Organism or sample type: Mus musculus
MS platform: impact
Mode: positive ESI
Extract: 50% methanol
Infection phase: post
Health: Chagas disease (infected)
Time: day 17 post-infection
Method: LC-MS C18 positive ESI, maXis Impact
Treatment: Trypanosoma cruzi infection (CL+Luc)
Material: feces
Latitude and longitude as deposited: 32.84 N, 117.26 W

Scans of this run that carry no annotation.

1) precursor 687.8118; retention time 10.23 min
99.086:38 115.080:43 117.096:100 157.127:46 175.138:79 233.179:43 361.223:42 389.252:50 395.254:37 409.268:42 410.257:37 419.264:60 424.275:47 433.278:37 439.280:40 446.286:42 447.292:84 453.296:52 468.302:45 477.307:47 497.320:40 505.335:63 563.378:40 621.421:51 651.431:60 665.446:37 679.461:48 681.443:45

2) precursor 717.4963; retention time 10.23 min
99.086:46 117.096:89 133.090:44 175.138:66 186.128:42 313.203:49 363.201:52 367.223:47 380.247:41 389.253:91 396.246:50 409.271:56 425.265:55 438.291:53 447.294:100 454.286:79 467.311:44 483.306:59 505.337:99 512.323:62 512.830:41 541.346:61 563.378:80 570.371:47 599.387:46 621.420:77 679.461:96 711.449:56

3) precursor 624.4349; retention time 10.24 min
117.096:3 157.127:2 175.138:2 233.179:2 313.201:2 331.211:1 373.241:2 375.237:3 380.248:2 389.253:4 402.262:2 409.268:2 431.283:3 433.279:4 438.292:2 447.296:5 460.306:2 467.316:2 489.324:2 491.322:3 505.336:4 549.363:3 563.377:4 607.404:3 621.419:3 622.031:4 622.425:1 624.426:100

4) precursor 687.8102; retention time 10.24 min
99.087:37 117.096:100 133.091:33 157.128:40 175.137:60 186.128:33 233.179:34 389.254:67 391.232:42 409.270:41 410.259:39 433.280:35 438.290:33 439.280:61 446.288:33 447.294:84 449.275:39 453.296:36 468.303:42 491.321:32 497.322:50 505.337:68 526.344:36 563.378:66 621.422:62 623.401:38 679.460:57 681.442:52

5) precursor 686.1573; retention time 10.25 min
87.050:36 99.086:40 115.081:42 117.096:100 133.091:36 157.127:53 175.137:83 233.179:36 389.254:68 391.233:40 409.270:36 410.260:47 439.282:46 447.295:83 449.272:40 468.302:51 497.324:51 505.336:76 563.378:60 565.358:38 621.418:66 623.401:47 679.459:64 681.440:43 682.451:47 682.793:76 683.127:73 683.456:42

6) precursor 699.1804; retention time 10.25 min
99.086:13 117.096:32 133.091:13 151.089:12 157.127:12 175.137:24 233.178:14 380.250:12 389.253:27 403.252:18 409.270:15 432.274:19 435.260:15 447.294:34 461.294:16 490.315:20 505.338:28 519.335:16 548.356:15 551.342:12 563.378:16 609.384:12 621.420:28 667.424:13 679.460:23 696.797:96 697.130:100 697.467:70

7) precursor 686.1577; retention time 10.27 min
115.080:37 117.096:100 157.127:36 175.137:74 186.129:36 233.179:48 313.203:37 381.240:36 389.253:77 391.234:40 409.271:37 410.260:50 439.283:51 447.296:97 449.275:39 468.302:53 497.322:54 505.336:75 526.344:38 563.379:72 565.360:37 621.420:77 623.402:45 679.462:68 681.443:54 682.451:54 682.791:78 683.126:63

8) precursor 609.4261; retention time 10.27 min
87.050:20 108.091:19 117.096:44 157.109:29 157.125:21 175.138:56 186.128:22 233.178:26 313.202:36 331.212:28 351.226:25 371.244:30 380.249:35 380.751:19 389.253:82 409.270:61 438.290:48 438.793:23 447.295:92 467.312:46 467.817:21 496.334:31 505.337:100 506.341:23 525.348:23 554.373:19 563.378:77 564.379:22

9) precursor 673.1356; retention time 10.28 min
99.086:46 115.081:41 117.096:100 133.091:41 157.127:48 175.137:75 371.244:45 388.248:51 389.252:77 405.247:54 409.269:52 417.269:64 419.264:44 424.274:42 433.276:49 438.289:54 446.290:52 447.294:96 463.289:39 475.305:56 504.328:48 505.338:90 533.352:56 563.378:75 621.419:65 637.412:49 651.433:39 671.441:46

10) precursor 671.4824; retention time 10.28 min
99.086:39 115.080:38 117.096:100 157.126:40 175.137:62 233.179:46 313.201:36 347.208:34 380.250:34 388.248:36 389.252:64 405.248:35 409.270:41 417.268:43 433.281:34 446.290:44 447.296:86 463.292:41 475.310:48 505.336:85 521.333:38 563.378:56 579.376:38 621.416:67 637.415:45 668.117:51 668.451:84 668.787:42

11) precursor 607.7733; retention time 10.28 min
117.096:42 157.108:20 157.127:19 175.138:34 186.129:22 233.176:20 313.201:30 331.214:29 351.227:22 371.244:24 380.250:32 389.255:82 390.257:19 409.270:46 438.291:43 438.793:19 447.295:100 448.299:23 467.313:29 467.813:20 496.332:29 496.838:18 503.321:17 505.338:79 506.344:20 525.354:21 563.380:68 564.382:21

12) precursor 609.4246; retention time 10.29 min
117.096:48 157.107:15 157.126:15 175.137:31 186.128:20 233.177:15 313.203:32 331.214:28 351.228:20 371.244:28 380.249:34 389.254:74 390.259:14 409.270:51 409.771:20 438.291:50 438.792:20 447.294:100 448.300:18 467.312:38 467.815:19 496.331:32 505.336:83 506.343:20 525.353:18 554.371:16 563.379:72 564.380:17

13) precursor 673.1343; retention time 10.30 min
99.085:36 115.081:34 117.096:72 157.126:38 175.137:66 347.207:37 380.248:40 388.247:51 389.253:88 405.250:49 409.271:45 417.267:48 438.292:46 446.288:56 446.791:33 447.294:100 463.292:44 467.311:36 475.306:49 504.328:47 505.337:84 521.332:37 533.351:33 562.370:39 563.380:74 579.374:41 621.419:76 637.417:47

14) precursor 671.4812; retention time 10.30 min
99.086:46 115.081:37 117.096:98 157.126:40 175.137:83 186.129:39 233.179:49 380.250:38 388.244:47 389.252:78 405.248:67 409.269:44 417.267:59 438.290:37 446.289:54 447.295:100 463.290:54 475.311:45 504.329:48 505.336:88 521.331:39 533.351:36 563.378:77 579.372:52 621.418:74 637.414:55 665.441:36 668.453:47

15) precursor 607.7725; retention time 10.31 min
117.096:44 157.108:17 175.137:33 186.129:24 233.179:21 313.202:31 331.213:26 351.228:27 371.245:25 380.249:34 380.753:22 389.254:85 409.270:53 409.773:23 429.287:17 438.291:52 438.793:28 447.296:100 448.298:28 467.312:49 467.816:20 496.333:28 496.832:18 505.337:76 506.343:25 525.352:22 563.379:83 564.380:27

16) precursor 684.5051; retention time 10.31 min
115.080:12 117.097:30 175.137:22 233.178:12 389.256:27 391.233:15 409.270:17 410.260:21 438.291:18 439.283:24 447.295:38 449.275:16 467.310:12 468.302:23 497.322:17 505.337:26 507.313:14 526.345:17 563.380:29 565.358:12 621.419:27 623.405:15 658.448:12 679.461:22 681.443:21 682.122:82 682.456:100 682.791:64

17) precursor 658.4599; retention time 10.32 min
99.086:40 115.080:44 117.095:100 157.126:43 175.137:59 233.179:36 361.223:39 366.233:38 380.249:54 389.253:68 395.254:60 409.273:49 419.263:61 424.275:63 438.290:62 447.294:88 453.295:63 467.311:50 477.304:46 482.317:53 505.335:80 506.337:37 511.337:37 535.342:38 563.376:57 593.386:45 621.418:65 651.430:69

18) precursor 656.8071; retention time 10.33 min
115.080:35 117.096:99 157.127:52 175.137:76 233.178:44 361.222:36 389.253:67 395.252:49 409.270:47 419.263:55 424.275:49 438.290:36 447.295:100 453.296:51 467.312:35 477.303:63 482.318:38 482.818:32 505.335:75 511.337:33 535.347:54 563.379:72 593.387:50 621.420:71 651.430:65 653.440:64 653.775:59 654.113:39

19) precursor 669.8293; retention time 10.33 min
99.085:32 117.096:69 157.127:30 175.137:54 347.206:31 380.247:35 388.246:42 389.253:68 405.248:54 409.271:49 417.267:54 438.288:31 446.286:47 446.789:30 447.294:100 463.288:44 467.310:31 475.308:47 504.328:43 505.336:71 521.332:35 563.376:66 579.371:32 621.419:67 637.413:51 667.443:44 667.781:60 668.116:50

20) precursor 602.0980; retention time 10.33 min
117.096:58 157.126:21 175.137:43 186.127:18 233.179:25 313.202:35 331.212:32 342.223:17 351.228:35 371.245:23 380.250:39 380.750:22 389.253:93 409.268:57 409.771:25 429.285:17 438.291:46 438.793:22 447.296:100 448.297:23 467.311:42 467.811:24 496.330:25 496.834:18 505.337:73 506.338:27 525.350:20 563.378:54

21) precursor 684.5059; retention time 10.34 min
117.096:25 175.137:20 233.178:12 381.240:12 389.253:24 391.233:15 409.267:13 410.260:17 438.288:13 439.282:18 447.294:28 449.274:13 467.308:14 468.300:16 497.326:15 505.334:24 507.315:12 555.365:15 563.378:17 621.417:24 623.400:15 658.448:26 658.784:23 679.460:18 681.443:18 682.118:83 682.454:100 682.790:63

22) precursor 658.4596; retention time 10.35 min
117.096:73 157.127:29 175.137:54 313.201:38 361.223:41 366.235:32 380.249:43 389.253:76 395.256:52 409.269:46 419.264:59 424.275:66 438.290:47 447.294:100 453.296:51 453.796:30 467.311:38 477.306:53 482.317:51 496.334:32 505.337:74 511.338:45 535.347:43 563.378:63 593.386:44 621.418:69 622.423:30 651.429:64

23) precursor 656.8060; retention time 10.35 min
117.096:78 157.127:36 175.137:68 233.179:33 313.201:33 361.222:42 366.233:36 380.250:42 389.253:85 395.253:42 409.272:44 419.264:67 424.276:54 438.290:54 447.294:100 453.296:49 453.798:36 467.311:39 477.306:62 482.313:45 505.336:86 511.340:40 535.346:50 563.377:63 593.387:50 621.420:73 651.430:69 653.440:33

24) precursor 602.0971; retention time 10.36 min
99.086:18 115.079:19 117.096:55 157.109:22 175.137:46 186.128:26 233.178:23 313.203:26 331.212:30 351.228:22 371.244:23 380.251:49 380.749:23 389.253:81 409.270:63 409.773:24 429.286:18 438.291:62 438.793:31 447.295:100 448.298:26 467.310:50 467.813:26 496.331:35 505.337:67 506.340:22 525.355:21 563.379:47

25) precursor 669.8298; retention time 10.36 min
99.086:20 117.096:43 157.125:22 175.137:37 347.207:21 380.249:25 388.245:29 389.253:48 405.249:30 409.268:27 417.267:35 438.290:23 446.288:41 447.293:65 463.290:34 467.309:23 475.308:32 504.330:29 505.336:51 521.333:21 533.349:22 563.378:50 579.375:26 621.420:44 637.414:31 667.445:77 667.780:100 668.113:58

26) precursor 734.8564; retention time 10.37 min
99.087:32 115.080:33 117.096:86 133.091:37 157.126:36 175.136:79 233.179:28 389.256:34 409.267:27 421.244:29 425.269:27 447.294:48 454.289:26 483.314:35 491.317:30 505.338:39 512.331:27 563.377:44 621.420:44 651.424:26 653.411:32 679.458:41 723.492:26 731.155:81 731.489:100 731.826:75 732.159:44 732.494:28

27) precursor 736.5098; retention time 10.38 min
87.050:43 99.086:54 115.080:61 117.096:100 133.091:51 157.127:45 175.137:69 177.117:41 233.178:38 363.205:38 389.255:50 396.246:42 402.260:41 425.265:42 438.290:46 447.295:78 454.287:50 461.298:38 483.307:47 505.336:54 512.328:47 541.351:50 563.379:64 607.404:37 621.420:61 653.411:38 679.460:59 711.450:45

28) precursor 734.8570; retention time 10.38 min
87.050:31 99.086:54 115.080:28 117.096:84 133.091:46 157.126:57 175.137:81 233.180:48 380.251:38 389.254:46 396.244:28 433.280:31 438.293:34 447.294:54 483.308:31 505.337:44 512.326:29 541.351:35 563.379:48 621.420:49 653.407:27 665.447:28 679.463:37 711.458:31 731.156:85 731.488:100 731.826:72 732.168:38

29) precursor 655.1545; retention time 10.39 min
117.096:72 157.127:38 175.137:63 233.178:37 361.223:55 380.250:42 389.252:84 395.255:52 409.271:57 419.264:85 424.275:76 438.291:43 447.296:100 453.297:76 467.312:43 477.306:69 482.319:55 505.336:90 511.338:45 535.347:55 540.358:40 563.379:78 593.388:60 621.420:96 651.432:73 651.944:42 652.191:64 652.441:74

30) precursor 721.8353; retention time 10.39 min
99.086:48 115.081:36 117.096:100 157.125:38 175.137:58 233.180:40 388.247:36 389.255:44 417.268:48 424.276:45 432.272:36 433.278:37 438.292:34 446.289:38 447.295:68 453.297:44 461.292:43 475.305:39 490.314:48 491.323:35 505.335:41 519.339:40 563.378:42 621.420:37 651.431:40 679.463:43 695.457:41 709.471:44

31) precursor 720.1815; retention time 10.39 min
87.049:37 99.085:46 115.081:33 117.097:98 133.090:53 157.127:57 175.138:84 233.180:37 389.254:41 432.273:34 433.282:36 447.294:58 467.308:35 468.304:35 491.323:36 505.336:55 519.336:35 548.357:33 563.377:39 593.389:36 621.420:50 667.430:36 679.461:54 716.479:60 716.816:98 717.150:100 717.485:63 717.817:33

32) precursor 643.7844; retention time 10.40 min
115.081:44 117.097:100 157.126:32 175.137:65 313.202:31 373.242:33 375.237:46 380.249:43 389.254:69 402.262:40 409.270:40 431.283:61 433.280:58 438.289:41 447.296:100 460.305:59 467.313:50 489.324:46 491.321:64 496.334:33 505.337:90 518.347:35 549.363:42 563.379:69 607.405:56 621.420:70 641.187:60 641.436:51

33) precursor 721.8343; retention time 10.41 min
99.085:56 115.080:41 117.096:100 133.090:44 151.090:48 157.127:47 175.137:76 233.178:44 380.248:50 389.255:58 403.252:47 431.280:40 432.276:47 433.278:43 438.289:46 439.281:41 447.296:75 461.296:73 467.312:49 490.315:55 491.322:48 497.321:44 505.336:72 519.338:48 548.357:47 563.380:72 621.420:78 679.461:56

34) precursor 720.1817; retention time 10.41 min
99.085:31 115.081:33 117.096:76 133.091:28 157.127:39 175.137:61 233.178:35 389.255:44 403.252:29 432.273:28 433.279:30 438.289:28 447.295:43 461.291:45 468.302:27 490.314:40 505.336:52 548.358:28 563.379:47 609.386:29 621.420:50 665.446:27 667.425:40 679.464:39 716.477:71 716.814:100 717.147:71 717.486:38

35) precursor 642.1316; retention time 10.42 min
117.095:66 157.126:40 175.137:68 313.202:36 331.212:38 373.241:41 375.238:60 389.253:80 402.263:47 409.270:47 431.283:54 433.281:75 438.291:45 447.295:100 460.305:54 489.324:42 491.322:71 505.337:86 518.346:35 549.363:61 563.378:69 607.404:77 621.420:75 638.670:42 638.925:45 639.102:34 639.174:34 639.429:47

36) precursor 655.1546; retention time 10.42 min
117.097:76 175.137:68 361.224:54 366.233:36 389.253:82 395.254:44 409.272:46 419.264:65 424.276:59 433.281:38 438.291:42 447.295:100 453.297:64 453.797:38 477.306:57 482.315:56 505.337:89 511.338:45 535.347:43 563.379:86 593.390:57 621.419:83 651.430:76 651.944:58 652.193:86 652.441:82 652.693:39 653.435:37

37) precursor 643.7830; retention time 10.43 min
117.097:73 175.137:47 373.238:36 375.237:44 380.248:50 389.254:79 402.263:69 409.271:57 431.282:72 433.278:80 438.293:53 447.296:100 460.303:65 467.311:33 489.323:56 491.321:60 496.333:30 505.336:77 518.344:44 547.363:31 549.362:55 563.378:77 607.404:59 621.416:81 622.422:35 640.932:46 641.186:46 641.436:42

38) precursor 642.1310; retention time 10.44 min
115.080:29 117.096:83 157.127:33 175.137:46 331.213:29 373.241:36 375.237:61 380.249:39 389.254:72 402.261:55 409.271:38 431.282:67 433.279:86 438.290:51 447.295:100 460.302:55 467.313:33 489.325:42 491.319:70 505.336:96 518.348:41 549.363:53 563.378:69 607.403:76 621.422:72 622.423:29 638.672:33 638.922:41

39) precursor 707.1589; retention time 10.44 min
99.085:51 115.081:52 117.096:99 157.127:62 175.137:95 186.128:50 233.179:49 389.252:70 395.254:47 410.263:52 419.264:49 424.275:48 433.279:48 438.288:52 439.280:73 447.294:100 467.311:54 468.302:62 475.307:51 477.306:53 482.314:49 497.324:66 505.335:77 526.344:61 563.377:64 621.421:72 679.461:81 681.438:66

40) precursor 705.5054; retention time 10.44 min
99.086:51 115.080:40 117.096:95 157.127:49 175.137:65 233.179:50 389.253:54 409.271:41 410.262:46 424.274:37 438.289:42 439.282:60 447.295:72 449.275:46 468.303:56 497.322:42 505.336:71 526.342:39 555.364:37 563.379:57 593.388:38 621.417:67 679.463:68 681.443:47 695.455:40 702.141:100 702.474:87 702.805:46

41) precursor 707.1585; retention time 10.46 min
99.085:44 115.080:48 117.096:87 157.128:60 175.137:72 233.178:39 380.249:42 381.239:47 389.254:74 391.233:47 409.269:48 410.262:57 433.279:49 438.290:59 439.280:64 447.294:100 467.309:60 468.302:76 496.330:41 497.323:63 497.823:44 505.335:88 526.344:58 563.379:72 621.418:85 623.398:42 679.460:69 681.442:62

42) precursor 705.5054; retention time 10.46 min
99.086:41 117.096:93 157.127:48 175.137:82 186.128:43 380.250:39 389.253:66 391.232:46 409.272:42 410.258:42 438.292:43 439.282:56 447.295:90 449.275:41 468.305:41 497.324:47 505.335:70 526.341:41 563.379:67 565.354:39 621.417:77 623.400:39 679.460:63 681.444:55 701.805:44 702.137:89 702.472:100 702.807:39

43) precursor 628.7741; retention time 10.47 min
99.086:18 117.096:48 157.127:24 175.137:47 186.129:20 233.178:29 313.201:28 331.212:27 351.228:26 371.245:30 380.250:37 389.254:73 409.271:58 409.770:21 438.291:55 438.793:25 447.295:100 448.298:24 467.311:46 467.812:29 496.333:43 505.337:84 506.339:22 525.352:27 563.378:69 564.381:23 621.421:84 622.420:28

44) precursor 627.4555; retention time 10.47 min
117.096:47 157.125:22 175.138:39 186.129:20 313.202:32 331.213:26 351.229:29 371.245:23 380.249:48 389.254:65 409.268:50 409.770:26 438.291:58 438.794:26 447.295:100 448.298:22 467.310:37 467.812:24 496.332:32 505.337:87 506.338:26 525.353:23 563.378:69 564.382:25 621.419:82 622.423:25 624.091:30 624.425:31

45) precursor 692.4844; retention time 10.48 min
117.097:100 157.127:59 175.138:79 233.178:41 347.207:49 388.248:48 389.254:77 405.249:54 409.269:48 417.269:48 419.264:43 431.281:41 433.280:45 438.291:51 446.288:77 447.296:94 453.296:42 463.291:41 475.308:70 504.328:41 505.334:75 533.351:49 563.379:68 621.423:53 637.413:53 665.445:41 679.464:68 688.967:47

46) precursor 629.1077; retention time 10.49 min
117.096:49 175.137:34 186.128:21 233.179:22 313.202:32 331.212:27 351.229:26 371.243:26 380.248:45 389.253:78 409.269:51 409.771:21 438.292:60 438.792:24 447.294:100 448.300:26 467.313:50 467.816:22 496.331:32 496.833:22 505.336:86 506.343:20 525.352:25 563.378:74 564.381:26 621.420:82 622.423:29 627.416:22

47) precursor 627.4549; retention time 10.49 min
117.096:61 175.138:36 186.128:22 233.179:20 313.201:32 331.212:32 351.226:22 371.243:27 380.250:41 380.751:20 389.253:89 409.269:58 409.771:22 438.291:62 438.792:30 447.295:100 448.299:30 467.312:52 467.813:24 496.332:44 505.336:92 506.340:20 525.353:24 563.376:78 564.381:23 621.420:90 622.420:27 624.425:24

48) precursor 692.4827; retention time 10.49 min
99.086:48 117.096:80 157.126:51 175.137:57 380.248:51 388.246:45 389.253:76 405.248:36 409.270:53 417.268:73 424.275:44 433.279:47 438.290:55 446.287:61 447.295:100 453.295:38 463.288:52 467.311:41 475.308:67 504.331:62 505.338:90 521.330:38 533.352:41 563.378:81 621.420:65 637.413:55 665.446:45 679.462:68

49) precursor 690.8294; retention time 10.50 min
117.096:94 157.127:56 175.138:90 233.178:49 389.253:80 405.250:67 409.269:54 417.266:64 419.264:42 438.291:49 446.287:77 447.295:96 463.290:49 467.311:44 475.310:70 504.330:57 505.336:100 521.330:43 533.348:45 563.379:88 621.422:84 637.414:67 679.460:89 687.463:56 687.803:55 688.467:51 688.717:59 688.971:58

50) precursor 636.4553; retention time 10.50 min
115.080:25 117.096:100 157.126:23 175.137:49 233.180:29 313.203:25 373.239:27 375.239:43 380.249:39 389.253:58 402.263:33 409.270:41 431.283:56 433.279:54 438.289:39 447.293:60 460.304:31 460.808:22 467.310:29 489.322:38 491.319:51 496.330:34 505.335:65 518.343:23 549.360:40 563.375:48 607.401:33 621.416:41

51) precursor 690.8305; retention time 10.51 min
99.085:47 117.096:99 157.127:47 175.137:65 233.178:48 347.206:38 388.247:43 389.252:74 405.248:51 409.271:55 417.268:49 438.290:54 446.288:65 447.295:100 463.288:53 467.312:38 475.309:54 504.329:58 505.337:95 521.331:49 563.377:83 579.374:43 621.419:79 637.414:44 679.460:75 688.463:43 688.716:45 688.967:37
